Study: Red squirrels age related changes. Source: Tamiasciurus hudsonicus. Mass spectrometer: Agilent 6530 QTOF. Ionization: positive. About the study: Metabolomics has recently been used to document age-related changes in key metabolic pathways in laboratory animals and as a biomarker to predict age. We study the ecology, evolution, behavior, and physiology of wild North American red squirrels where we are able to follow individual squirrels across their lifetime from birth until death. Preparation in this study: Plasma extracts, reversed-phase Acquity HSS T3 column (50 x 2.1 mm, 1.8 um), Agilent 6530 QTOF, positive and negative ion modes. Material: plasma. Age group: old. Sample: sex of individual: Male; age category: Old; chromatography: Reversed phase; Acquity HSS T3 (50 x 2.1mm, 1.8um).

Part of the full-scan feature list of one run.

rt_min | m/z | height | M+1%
21.79 | 405.299 | 1.3e4 | 26
21.79 | 143.960 | 1.1e4 | -
21.79 | 184.985 | 9.1e3 | -
21.79 | 111.117 | 7.4e3 | -
21.79 | 723.515 | 7.2e3 | 52
21.79 | 304.246 | 5.2e3 | -
21.79 | 287.221 | 4.9e3 | -
21.79 | 145.954 | 4.3e3 | -
21.79 | 578.406 | 3.9e3 | -
21.79 | 305.245 | 3.0e3 | 30
21.81 | 807.569 | 3.9e3 | 57
21.81 | 483.308 | 3.5e3 | -
21.82 | 579.421 | 1.6e4 | 37
21.82 | 307.227 | 4.8e3 | -
21.82 | 772.542 | 3.6e3 | 59
21.83 | 581.437 | 1.8e4 | 34
21.83 | 410.326 | 1.2e4 | -
21.83 | 402.237 | 9.6e3 | 27
21.83 | 303.232 | 8.5e3 | -
21.83 | 564.305 | 6.9e3 | -
21.83 | 557.440 | 6.2e3 | 35
21.83 | 307.224 | 3.7e3 | 22
21.83 | 362.243 | 3.5e3 | -
21.83 | 140.583 | 3.2e3 | -
21.83 | 506.324 | 1.9e4 | 34
21.83 | 559.456 | 1.6e4 | 38
21.83 | 528.307 | 1.3e4 | 34
21.83 | 299.257 | 1.2e4 | 25
21.83 | 263.235 | 1.0e4 | -
21.83 | 327.151 | 9.0e3 | 22
21.83 | 239.133 | 9.0e3 | -
21.83 | 439.308 | 8.0e3 | -
21.83 | 361.235 | 7.9e3 | -
21.83 | 474.262 | 7.5e3 | -
21.83 | 285.137 | 5.5e3 | -
21.83 | 298.133 | 5.5e3 | -
21.83 | 296.131 | 5.1e3 | -
21.83 | 355.180 | 4.7e3 | -
21.83 | 597.403 | 3.0e3 | -
21.84 | 427.764 | 1.2e4 | 18
21.84 | 608.295 | 6.4e3 | -
21.84 | 385.203 | 6.0e3 | -
21.84 | 598.265 | 5.2e3 | -
21.84 | 394.209 | 4.5e3 | -
21.84 | 298.247 | 3.7e3 | -
21.85 | 897.574 | 8.8e3 | 58
21.85 | 556.282 | 5.7e3 | 40
21.85 | 602.278 | 4.0e3 | 58
21.85 | 104.107 | 3.1e3 | -
21.86 | 363.221 | 5.8e3 | 20
21.86 | 288.625 | 4.9e3 | 40
21.87 | 546.284 | 1.5e4 | 68
21.87 | 798.963 | 9.7e3 | 94
21.87 | 804.944 | 7.2e3 | 85
21.87 | 286.626 | 4.7e3 | 46
21.87 | 803.938 | 4.7e3 | 79
21.88 | 279.140 | 1.8e4 | -
21.88 | 482.325 | 1.8e4 | 30
21.88 | 287.626 | 1.0e4 | 35
21.88 | 545.283 | 8.8e3 | 49
21.88 | 544.782 | 4.9e3 | -
21.88 | 500.313 | 3.4e3 | 44
21.89 | 516.775 | 5.4e3 | -
21.89 | 434.327 | 4.2e3 | -
21.89 | 774.929 | 3.8e3 | 89
21.90 | 263.164 | 5.1e3 | -
21.90 | 525.791 | 3.5e3 | -
21.91 | 467.743 | 8.0e3 | 60
21.91 | 257.616 | 5.3e3 | 30
21.91 | 504.307 | 4.6e3 | -
21.91 | 951.546 | 3.7e3 | 60
21.92 | 466.330 | 8.8e3 | 30
21.92 | 301.218 | 4.6e3 | 31
21.92 | 211.028 | 4.1e3 | -
21.92 | 940.498 | 3.8e3 | -
21.92 | 193.017 | 3.6e3 | -
21.93 | 779.407 | 1.4e4 | -
21.93 | 417.167 | 6.8e3 | -
21.93 | 239.201 | 6.4e3 | -
21.93 | 298.270 | 4.5e3 | -
21.93 | 488.312 | 3.8e3 | -
21.93 | 452.280 | 3.3e3 | -
21.93 | 209.085 | 3.2e3 | -
21.93 | 429.301 | 1.2e4 | 29
21.93 | 371.295 | 1.0e4 | -
21.93 | 266.640 | 6.9e3 | 29
21.93 | 389.306 | 6.4e3 | -
21.93 | 333.242 | 5.1e3 | 28
21.94 | 305.248 | 5.6e3 | 20
21.94 | 485.324 | 3.3e3 | 35
21.95 | 291.196 | 1.2e4 | -
21.95 | 410.325 | 3.5e3 | -
21.96 | 431.316 | 2.0e4 | 34
21.96 | 141.959 | 7.3e3 | -
21.96 | 305.245 | 5.6e3 | 20
21.96 | 455.301 | 4.2e3 | -
21.96 | 295.225 | 4.0e3 | -
21.96 | 582.377 | 3.2e3 | 49
21.97 | 84.960 | 2.1e4 | -
21.97 | 297.242 | 2.0e4 | -
21.97 | 279.231 | 1.7e4 | -
21.97 | 453.300 | 9.7e3 | -
21.97 | 454.382 | 7.4e3 | -
21.97 | 457.296 | 6.5e3 | -
21.97 | 317.210 | 4.7e3 | -
21.97 | 402.357 | 4.2e3 | -
21.97 | 307.234 | 3.5e3 | -
21.98 | 443.309 | 5.8e3 | -
21.98 | 475.305 | 3.3e3 | -
21.98 | 600.281 | 3.1e3 | -
22.00 | 801.985 | 1.4e4 | 92
22.00 | 288.634 | 1.4e4 | 33
22.00 | 604.295 | 4.5e3 | -
22.00 | 546.796 | 3.9e3 | -
22.00 | 558.298 | 3.7e3 | -
22.00 | 549.800 | 3.6e3 | -
22.00 | 287.133 | 3.0e3 | -
22.01 | 798.976 | 1.8e4 | 91
22.01 | 548.301 | 1.1e4 | 61
22.01 | 287.632 | 6.5e3 | -
22.01 | 289.633 | 6.1e3 | 38
22.01 | 807.964 | 5.4e3 | 86
22.01 | 547.796 | 3.2e3 | -
22.02 | 559.295 | 3.3e3 | -
22.03 | 997.627 | 1.1e4 | 57
22.03 | 810.977 | 6.3e3 | 96
22.03 | 560.300 | 4.6e3 | 56
22.03 | 779.968 | 4.3e3 | 72
22.03 | 813.986 | 3.9e3 | 97
22.03 | 518.793 | 3.2e3 | -
22.03 | 529.293 | 3.1e3 | 69
22.03 | 551.314 | 1.1e4 | 66
22.03 | 963.643 | 6.9e3 | 59
22.03 | 290.138 | 3.3e3 | -
22.03 | 791.971 | 3.2e3 | 70
22.04 | 500.277 | 1.9e4 | -
22.04 | 382.273 | 1.3e4 | -
22.04 | 501.287 | 7.2e3 | -
22.04 | 300.633 | 5.0e3 | -
22.04 | 532.311 | 5.0e3 | 52
22.04 | 563.310 | 4.4e3 | 64
22.04 | 959.610 | 4.2e3 | 59
22.04 | 375.252 | 3.5e3 | 25
22.04 | 530.793 | 3.1e3 | -
22.05 | 260.640 | 1.3e4 | 25
22.05 | 258.625 | 5.6e3 | -
22.05 | 442.389 | 3.1e3 | -
22.06 | 590.323 | 9.3e3 | 34
22.06 | 454.332 | 5.0e3 | -
22.06 | 585.342 | 3.8e3 | -
22.07 | 385.293 | 1.3e4 | 23
22.07 | 524.277 | 1.3e4 | 33
22.07 | 270.624 | 4.6e3 | -
22.08 | 143.959 | 1.4e4 | -
22.08 | 526.296 | 1.4e4 | 34
22.08 | 183.173 | 6.2e3 | -
22.08 | 508.340 | 7.9e3 | 38
22.08 | 145.954 | 6.5e3 | -
22.08 | 99.969 | 5.3e3 | -
22.08 | 530.320 | 4.4e3 | -
22.08 | 331.228 | 3.5e3 | -
22.08 | 493.320 | 3.1e3 | -
22.09 | 184.985 | 1.2e4 | -
22.09 | 329.269 | 1.0e4 | -
22.09 | 353.204 | 9.2e3 | 23
22.09 | 424.363 | 9.2e3 | 28
22.09 | 398.364 | 7.9e3 | -
22.09 | 275.164 | 5.8e3 | -
22.09 | 407.335 | 5.2e3 | -
22.09 | 140.995 | 4.8e3 | -
22.09 | 534.356 | 4.8e3 | -
22.09 | 186.981 | 4.6e3 | -
22.09 | 315.255 | 4.4e3 | -
22.09 | 307.229 | 3.6e3 | -
22.10 | 468.390 | 1.9e4 | 30
22.10 | 299.258 | 9.4e3 | -
22.10 | 436.770 | 7.5e3 | -
22.10 | 282.252 | 4.0e3 | -
22.11 | 548.298 | 1.4e4 | 57
22.11 | 512.416 | 1.2e4 | -
22.11 | 288.633 | 1.2e4 | 42
22.11 | 287.635 | 5.4e3 | -
22.12 | 548.301 | 1.7e4 | 46
22.12 | 807.965 | 1.0e4 | 80
22.12 | 549.299 | 9.7e3 | 49
22.12 | 801.982 | 8.2e3 | 48
22.12 | 289.632 | 6.0e3 | 31
22.12 | 806.962 | 4.5e3 | 58
22.13 | 810.976 | 5.6e3 | 90
22.16 | 547.343 | 5.8e3 | -
22.17 | 561.396 | 7.9e3 | 39
22.17 | 551.314 | 7.4e3 | 60
22.17 | 560.299 | 3.4e3 | -
22.18 | 955.581 | 8.3e3 | 58
22.18 | 979.576 | 6.3e3 | 67
22.18 | 526.294 | 1.7e4 | -
22.18 | 605.423 | 4.0e3 | -
22.18 | 399.219 | 3.9e3 | 34
22.18 | 377.237 | 3.8e3 | -
22.19 | 524.282 | 1.0e4 | -
